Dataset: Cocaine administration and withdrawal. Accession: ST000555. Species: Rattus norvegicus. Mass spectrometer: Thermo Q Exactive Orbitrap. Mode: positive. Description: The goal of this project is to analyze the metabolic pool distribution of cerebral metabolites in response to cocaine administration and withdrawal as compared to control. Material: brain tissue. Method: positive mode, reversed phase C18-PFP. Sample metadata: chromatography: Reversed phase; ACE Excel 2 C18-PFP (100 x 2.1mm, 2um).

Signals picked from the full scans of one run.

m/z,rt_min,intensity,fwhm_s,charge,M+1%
780.5,5.77,2.9e4,5,-,-
720.7,5.77,2.8e4,3,-,-
538.2,5.78,8.5e4,6,-,-
440.2,5.78,3.8e4,5,-,-
566.3,5.78,4.9e4,6,-,-
613.3,5.78,3.6e4,2,-,-
274.8,5.78,3.1e4,9,-,-
307.4,5.78,2.6e4,4,-,-
315.1,5.79,9.3e4,2,-,-
301.2,5.79,5.5e4,2,1,34
324.2,5.79,4.8e4,2,-,-
299.6,5.79,4.3e4,3,-,-
329.3,5.79,3.5e4,2,-,-
86.6,5.79,2.9e4,5,-,-
820.2,5.79,2.7e4,4,-,-
489.3,5.79,2.7e4,2,-,-
805.5,5.80,3.0e4,4,-,-
797.9,5.81,1.0e5,3,-,-
808.8,5.81,5.7e4,3,-,-
332.1,5.81,7.3e4,2,1,31
268.4,5.81,3.0e4,6,-,-
282.2,5.81,2.7e4,4,-,-
798.6,5.82,6.3e4,4,-,-
809.6,5.82,5.3e4,4,-,-
819.9,5.82,2.7e4,7,-,-
613.6,5.83,5.5e4,8,-,-
288.3,5.83,4.1e4,16,-,-
601.7,5.84,5.0e4,3,-,-
906.1,5.84,3.9e4,8,-,-
129.2,5.84,3.7e4,28,-,-
528.4,5.84,3.6e4,8,-,-
688.4,5.84,3.0e4,6,-,-
614.1,5.84,1.2e5,5,1,48
598.7,5.84,6.8e4,3,-,-
852.6,5.84,5.5e4,8,-,-
382.9,5.84,4.7e4,3,-,-
915.5,5.84,3.5e4,3,-,-
664.4,5.84,3.2e4,3,-,-
662.3,5.84,3.0e4,5,-,-
629.4,5.84,2.9e4,5,-,-
